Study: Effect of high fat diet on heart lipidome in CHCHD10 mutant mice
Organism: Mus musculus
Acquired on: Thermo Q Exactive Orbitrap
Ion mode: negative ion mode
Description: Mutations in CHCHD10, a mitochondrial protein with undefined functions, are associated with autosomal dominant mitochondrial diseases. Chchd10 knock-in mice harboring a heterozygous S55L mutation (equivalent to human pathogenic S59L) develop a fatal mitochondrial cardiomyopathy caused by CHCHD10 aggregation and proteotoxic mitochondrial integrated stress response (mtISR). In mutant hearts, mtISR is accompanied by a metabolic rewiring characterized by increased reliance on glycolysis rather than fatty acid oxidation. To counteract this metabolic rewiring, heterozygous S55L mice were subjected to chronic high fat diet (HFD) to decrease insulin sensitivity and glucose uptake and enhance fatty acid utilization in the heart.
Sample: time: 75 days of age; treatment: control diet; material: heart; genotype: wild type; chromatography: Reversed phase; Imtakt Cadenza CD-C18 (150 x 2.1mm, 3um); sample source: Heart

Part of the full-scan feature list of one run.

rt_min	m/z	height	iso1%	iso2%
17.47	768.5583	1.7e5	-	-
17.47	967.5174	1.1e5	-	-
17.47	701.5580	1.0e5	-	-
17.47	909.5552	5.1e4	-	-
17.47	1510.0849	4.9e4	-	-
17.47	221.8942	4.3e4	-	-
17.49	800.5352	2.9e5	49	-
17.49	897.5660	2.5e5	-	-
17.49	947.5156	1.5e5	-	-
17.49	940.5241	8.7e4	-	-
17.49	340.2027	7.3e4	-	-
17.51	776.5514	3.5e5	-	-
17.51	635.8828	7.1e4	-	-
17.51	1560.1042	7.0e4	-	-
17.51	571.4689	6.8e4	-	-
17.51	481.3321	6.1e4	-	-
17.52	1226.7719	1.4e5	-	-
17.52	1291.7470	6.5e4	-	-
17.52	895.5420	6.4e4	-	-
17.54	848.5820	5.0e5	-	-
17.54	908.5633	2.1e5	-	-
17.54	857.5134	1.8e5	-	-
17.54	857.5642	1.2e5	-	-
17.54	696.4976	9.4e4	-	-
17.56	1275.7505	2.1e5	94	-
17.56	864.5713	1.6e5	-	-
17.58	831.4893	4.3e5	-	-
17.58	782.4962	4.0e5	62	-
17.58	882.4877	2.7e5	-	-
17.58	1260.8017	1.6e5	-	-
17.58	821.5520	1.3e5	-	-
17.60	1542.0915	3.5e5	78	-
17.60	736.5522	2.3e5	-	-
17.60	1505.0744	1.8e5	84	-
17.60	1580.1019	1.6e5	-	-
17.60	1486.0248	1.6e5	-	-
17.60	804.4713	1.4e5	-	-
17.60	1250.7840	1.3e5	-	-
17.60	859.5287	1.2e5	-	-
17.60	221.1543	7.9e4	-	-
17.62	1512.0414	5.6e5	87	-
17.62	1538.0957	4.1e5	90	69
17.62	844.4885	2.6e5	-	-
17.62	1536.0437	2.5e5	91	-
17.62	707.5044	2.4e5	-	-
17.62	1554.0854	2.3e5	82	-
17.62	934.4496	2.2e5	-	-
17.62	894.4430	2.1e5	-	-
17.62	632.8852	8.2e4	-	-
17.64	293.1759	4.5e5	-	-
17.64	830.4769	3.9e5	-	-
17.64	933.5992	3.5e5	52	-
17.64	846.4377	3.5e5	53	-
17.64	1259.7994	2.5e5	-	-
17.64	232.3640	9.2e4	-	-
17.64	650.9483	8.8e4	-	-
17.64	231.5017	5.9e4	-	-
17.66	1525.0466	5.1e5	55	-
17.66	747.0532	4.7e5	-	-
17.66	297.1526	2.0e5	-	-
17.66	938.5405	1.9e5	-	-
17.66	232.3695	1.0e5	-	-
17.66	265.1475	7.2e4	-	-
17.68	876.4725	5.1e5	46	-
17.68	933.4471	3.8e5	-	-
17.68	858.5249	2.9e5	-	-
17.68	1511.0307	1.8e5	-	-
17.70	802.5346	4.0e5	-	-
17.70	747.4265	3.7e5	-	-
17.70	1249.7808	2.9e5	-	-
17.70	634.8818	2.9e5	-	-
17.70	327.2324	1.0e5	-	-
17.72	311.1687	4.4e5	-	-
17.72	1560.0640	3.1e5	88	-
17.72	570.4660	1.9e5	-	-
17.73	1538.0558	2.9e5	64	-
17.73	762.5666	2.6e5	-	-
17.73	602.8908	1.6e5	-	-
17.75	325.1842	5.2e5	24	-
17.75	1542.0278	3.6e5	98	39
17.75	918.5865	3.3e5	-	-
17.75	808.5132	2.9e5	-	-
17.75	1587.0782	2.6e5	-	-
17.75	872.5748	2.4e5	-	-
17.75	959.6148	2.0e5	-	-
17.75	815.5900	1.8e5	-	-
17.75	872.4532	1.7e5	-	-
17.75	1510.0269	1.7e5	-	-
17.75	211.8248	5.9e4	-	-
17.77	339.1996	3.5e5	-	-
17.77	1540.1115	3.0e5	81	-
17.77	902.4856	2.7e5	63	-
17.77	794.5346	2.1e5	53	-
17.77	1568.0457	1.7e5	-	-
17.77	473.2820	1.7e5	-	-
17.77	312.1718	1.4e5	-	-
17.77	211.8204	4.2e4	-	-
17.79	851.5661	3.5e5	-	-
17.79	857.5009	2.5e5	-	-
17.79	843.5937	2.3e5	-	-
17.79	236.1050	1.6e5	-	-
17.81	848.5828	5.8e5	46	-
17.81	824.5474	4.3e5	-	-
17.81	752.5252	3.5e5	38	-
17.81	856.4927	2.4e5	-	-
17.81	768.5535	1.3e5	-	-
17.81	294.1787	6.0e4	-	-
17.83	922.5817	2.6e5	-	-
17.85	1575.1194	1.8e5	-	-
17.87	842.5913	4.4e5	-	-
17.87	1008.5512	4.0e5	-	-
17.87	751.5293	3.4e5	-	-
17.89	825.5643	3.3e5	-	-
17.89	823.5506	3.3e5	-	-
17.91	820.5765	6.0e5	-	-
17.91	879.2803	5.8e5	46	-
17.91	962.5549	4.7e5	-	-
17.91	879.7341	3.3e5	-	-
17.91	930.5611	3.2e5	-	-
17.91	219.7758	2.2e5	-	-
17.91	219.5276	1.6e5	-	-
17.91	220.1522	1.2e5	-	-
17.91	219.4002	6.6e4	-	-
17.93	897.5894	5.5e5	-	-
17.93	692.0008	3.7e5	-	-
17.93	1009.5538	3.3e5	-	-
17.93	865.6193	2.0e5	-	-
17.93	690.0050	2.0e5	-	-
17.95	879.4558	3.1e5	-	-
17.95	864.5780	2.7e5	-	-
17.95	921.5996	2.3e5	-	-
17.96	647.4652	3.3e5	-	-
17.96	931.5650	1.9e5	-	-
17.96	1507.0730	1.9e5	-	-
17.96	1026.5254	1.2e5	-	-
17.98	963.5576	2.9e5	-	-
17.98	1576.1217	1.6e5	-	-
17.98	640.6246	6.9e4	-	-
18.00	798.5435	5.7e5	-	-
18.00	832.5125	3.3e5	51	-
18.02	742.5316	2.8e5	-	-
18.02	819.5356	1.3e5	-	-
18.02	841.5222	9.0e4	-	-
18.04	1540.0700	1.6e5	93	-
18.04	798.6068	9.6e4	-	-
18.06	700.5009	2.6e5	-	-
18.06	1501.0970	1.9e5	-	-
18.06	964.5661	1.6e5	-	-
18.06	923.5840	1.3e5	-	-
18.06	1475.0777	1.1e5	-	-
18.06	235.9256	5.1e4	-	-
18.08	271.0458	4.4e4	-	-
18.10	807.4906	1.9e5	-	-
18.10	1488.0445	1.4e5	113	-
18.10	904.5672	1.2e5	-	-
18.10	297.1523	1.2e5	-	-
18.10	379.2681	4.9e4	-	-
18.12	1514.0516	4.0e5	112	63
18.12	1433.0706	2.1e5	115	-
18.12	909.5980	1.9e5	-	-
18.12	1470.0331	1.7e5	127	-
18.12	728.5241	1.3e5	-	-
18.12	1295.8207	1.3e5	-	-
18.12	294.1787	8.5e4	-	-
18.14	785.5092	3.6e5	-	-
18.14	723.5830	2.8e5	-	-
18.14	325.1841	2.7e5	-	-
18.14	1499.0719	2.1e5	105	-
18.14	850.5977	2.0e5	55	-
18.14	1496.0467	1.7e5	-	-
18.14	231.9313	1.7e5	-	-
18.14	1562.0774	1.6e5	-	-
18.14	914.5387	1.5e5	-	-
18.14	1443.1145	1.5e5	-	-
18.14	852.4713	1.4e5	-	-
18.14	221.1542	4.6e4	-	-
18.16	672.4976	4.7e5	-	-
18.16	1524.0983	3.5e5	100	58
18.16	1481.0784	2.6e5	-	-
18.16	860.5389	2.4e5	-	-
18.18	1572.1215	3.5e5	88	-
18.18	862.5225	1.8e5	-	-
18.18	908.5188	1.6e5	-	-
18.18	833.5697	1.4e5	-	-
18.19	816.5168	5.8e5	46	-
18.19	862.5596	4.8e5	-	-
18.19	862.5972	3.8e5	63	-
18.19	1506.0897	3.1e5	-	-
18.19	1279.8251	2.4e5	-	-
18.19	1366.9776	1.6e5	-	-
18.19	207.5845	5.6e4	-	-
18.21	1237.7787	3.0e5	53	-
18.21	1599.1394	2.8e5	-	-
18.21	801.6146	2.4e5	-	-
18.21	777.9906	1.5e5	-	-
18.23	928.5927	4.5e5	57	-
18.23	952.5160	2.6e5	84	-
18.27	765.5664	4.4e5	-	-
18.27	803.9773	3.8e5	38	-
18.27	1335.1138	3.7e5	82	-
18.27	1479.1255	2.9e5	-	-
18.27	792.5860	2.9e5	-	-
18.27	824.5795	2.6e5	-	-
18.27	297.1525	1.1e5	-	-
18.29	1532.1049	4.9e5	92	-
18.29	805.1629	3.9e5	22	-
18.29	776.5454	3.5e5	-	-
18.29	201.3974	3.2e5	-	-
18.29	573.5256	1.3e5	-	-
18.29	201.2720	1.1e5	-	-
18.31	843.5846	5.3e5	-	-
18.31	249.9778	1.2e5	-	-
18.31	1277.0518	1.1e5	-	-
18.33	207.2571	2.3e5	-	-
18.35	770.5668	4.9e5	-	-
18.35	1385.1307	3.2e5	86	-
18.35	984.5503	3.1e5	-	-
18.35	865.6145	2.1e5	-	-
18.37	213.9014	4.8e5	-	-
18.37	853.9301	4.4e5	63	-
18.37	820.5599	3.7e5	-	-
18.37	568.4938	2.8e5	-	-
18.37	820.5828	2.3e5	-	-
18.37	856.2383	2.3e5	-	-
18.37	213.7761	1.4e5	-	-
18.37	214.1524	7.9e4	-	-
18.39	899.5840	3.2e5	-	-
18.39	938.5529	3.1e5	-	-
18.39	897.5970	2.9e5	-	-
18.39	840.6049	2.8e5	-	-
18.39	893.6099	2.4e5	-	-
18.40	771.5713	2.4e5	-	-
18.40	870.5769	2.4e5	-	-
18.40	948.5954	2.3e5	-	-
18.40	754.5389	1.2e5	-	-
18.42	872.5844	5.4e5	-	-
18.42	913.5824	3.9e5	80	-
18.42	591.5228	2.3e5	-	-
18.42	205.4100	2.2e5	-	-
18.42	568.5116	1.1e5	-	-
18.44	728.5256	4.0e5	-	-
18.46	768.5465	5.3e5	-	-
18.46	977.6240	4.6e5	-	-
18.46	791.1079	4.6e5	-	-
18.46	853.5789	1.7e5	-	-
18.48	920.4968	6.0e5	62	-
18.48	874.5012	5.9e5	-	-
18.48	792.4843	5.4e5	-	-
18.48	827.6293	3.6e5	-	-
18.50	887.5638	4.1e5	59	-
18.50	977.4722	3.9e5	-	-
18.50	850.5616	3.9e5	-	-
18.50	826.5618	3.0e5	-	-
18.50	890.4665	2.7e5	-	-
18.50	1538.0574	2.3e5	-	-
18.50	1515.0578	2.2e5	-	-
18.52	1490.0605	6.0e5	119	-
18.52	1524.0989	4.8e5	105	-
18.52	1558.0857	4.3e5	84	-
18.52	1480.8885	3.5e5	80	-
18.52	792.1389	3.5e5	190	-
18.52	1543.0902	2.8e5	-	-
18.52	634.8821	1.3e5	-	-
18.56	865.5770	4.2e5	-	-
18.56	1516.0714	3.9e5	97	-
18.56	888.5138	3.2e5	58	-
18.56	936.5976	3.1e5	-	-
18.56	1327.8121	2.7e5	-	-
18.56	786.5458	2.5e5	-	-
18.56	1568.0984	2.3e5	-	-
18.58	327.2326	2.2e5	-	-
18.60	1366.9775	2.2e5	-	-
18.61	1567.0909	2.7e5	-	-
18.61	886.5536	1.7e5	-	-
18.63	1590.1680	4.1e5	84	53
18.63	1455.8757	2.8e5	-	-
18.63	207.9013	1.8e5	-	-
18.63	866.5821	1.6e5	-	-
18.63	1565.1528	1.6e5	-	-
18.63	202.5512	1.6e5	-	-
18.65	727.5276	5.9e5	-	-
18.65	1574.1392	4.6e5	94	-
18.65	207.6505	3.7e5	-	-
18.65	1565.9611	3.2e5	-	-
18.65	1510.1176	1.5e5	96	-
18.65	859.6184	9.8e4	-	-
18.67	914.5549	3.6e5	50	-
18.67	960.5532	2.2e5	-	-
18.67	795.5749	1.9e5	-	-
18.67	831.2295	1.9e5	-	-
18.67	812.5810	1.4e5	-	-
18.67	882.5635	1.3e5	-	-
18.67	690.0066	1.3e5	-	-
18.67	710.5545	1.3e5	-	-
18.67	729.5340	1.3e5	-	-
18.67	930.5865	1.2e5	-	-
18.67	207.7759	4.7e4	-	-
18.69	1454.8725	1.9e5	-	-
18.69	1561.1396	1.8e5	-	-
18.69	1266.9829	1.3e5	-	-
18.69	832.5148	1.1e5	-	-
18.69	835.6078	1.0e5	-	-
18.73	800.5588	3.0e5	-	-
18.73	803.5669	2.0e5	-	-
18.73	829.5764	8.3e4	-	-
18.73	891.5900	7.5e4	-	-
18.75	1540.0723	4.7e5	78	-
18.75	762.5450	3.9e5	59	-
18.75	840.5705	3.4e5	46	-
18.75	872.5631	2.9e5	-	-
18.75	1498.0635	2.0e5	-	-
18.75	946.5781	2.0e5	-	-
18.75	966.5686	1.7e5	-	-
18.75	967.5230	1.6e5	94	-
18.75	687.5434	1.6e5	-	-
18.75	643.5266	1.5e5	-	-
18.75	836.5806	1.5e5	-	-
18.75	1500.0755	1.4e5	-	-
18.75	833.5094	1.3e5	-	-
18.75	1564.1490	1.2e5	-	-
18.75	810.5663	1.2e5	-	-
18.75	738.5086	1.1e5	-	-
18.75	1476.0987	1.1e5	-	-
18.75	827.6287	9.6e4	-	-
18.75	851.5655	9.5e4	-	-
18.75	924.5887	9.4e4	-	-
18.75	695.9957	9.3e4	-	-
18.75	820.5985	8.6e4	-	-
18.77	1502.1167	2.6e5	100	50
18.77	411.3844	8.6e4	-	-
18.77	340.2028	7.4e4	-	-
18.79	786.5462	4.4e5	52	-
18.79	853.6463	3.3e5	26	-
18.79	842.5315	2.6e5	-	-
18.79	215.0096	2.4e5	-	-
18.79	593.5327	2.3e5	-	-
18.79	789.6117	2.1e5	-	-
18.79	1508.0676	1.5e5	-	-
18.81	784.5124	4.5e5	39	-
18.81	846.5680	4.2e5	-	-
18.81	293.1759	4.0e5	22	-
18.81	811.5298	3.0e5	-	-
18.81	851.5129	2.7e5	-	-
18.81	1492.0748	2.3e5	62	-
18.81	1183.7209	1.3e5	-	-
18.81	379.2684	9.8e4	-	-
18.81	955.6110	9.6e4	-	-
18.81	633.8842	7.5e4	-	-
18.83	1526.1139	4.7e5	101	-
18.83	1542.0840	3.6e5	93	-
18.83	959.5260	2.9e5	86	-
18.83	688.4244	2.1e5	-	-
18.83	781.5581	1.7e5	-	-
18.84	473.2827	1.2e5	-	-
18.86	864.5153	2.7e5	-	-
18.86	215.4679	8.3e4	-	-
18.86	215.4635	8.1e4	-	-
18.88	767.1034	5.6e5	51	-
18.88	953.6220	3.2e5	66	-
18.88	1586.1469	2.0e5	-	-
18.88	914.4731	1.9e5	-	-
18.90	850.5008	4.9e5	-	-
18.90	1528.1267	2.5e5	-	-
18.90	866.4672	2.0e5	-	-
18.90	216.2167	1.9e5	-	-
18.90	1505.0763	1.6e5	-	-
18.92	765.9929	6.0e5	44	-
18.92	872.5770	4.0e5	-	-
18.92	1466.9722	2.2e5	-	-
18.92	303.2324	1.8e5	-	-
18.92	216.2113	1.5e5	-	-
18.94	896.4977	4.9e5	50	-
18.94	953.4747	2.9e5	65	-
18.94	767.6571	2.7e5	-	-
18.96	821.5896	4.1e5	34	-
18.96	1540.1310	2.9e5	-	-
18.96	796.5806	2.3e5	-	-
18.96	915.5976	2.1e5	63	-
18.96	867.6312	1.5e5	-	-
18.96	577.5519	1.3e5	-	-
18.96	220.1548	1.1e5	-	-
18.96	220.4055	4.7e4	-	-
18.98	1485.1009	2.6e5	-	-
18.98	768.0906	1.5e5	-	-
18.98	1267.8263	1.2e5	-	-
18.98	816.5593	1.2e5	-	-
19.00	772.5937	4.3e5	-	-
19.00	753.5452	1.5e5	-	-
19.00	959.5270	1.0e5	-	-
19.02	824.4979	1.3e5	-	-
19.02	802.6179	1.0e5	-	-
19.04	1512.1498	2.3e5	48	-
19.04	826.5628	6.4e4	-	-
19.05	858.5274	4.3e5	-	-
19.05	873.6009	4.1e5	39	-
19.05	851.5184	3.3e5	67	25
19.05	847.5815	2.6e5	71	-
19.05	902.5131	2.0e5	66	-
19.05	860.5423	2.0e5	51	-
19.05	773.5951	1.9e5	-	-
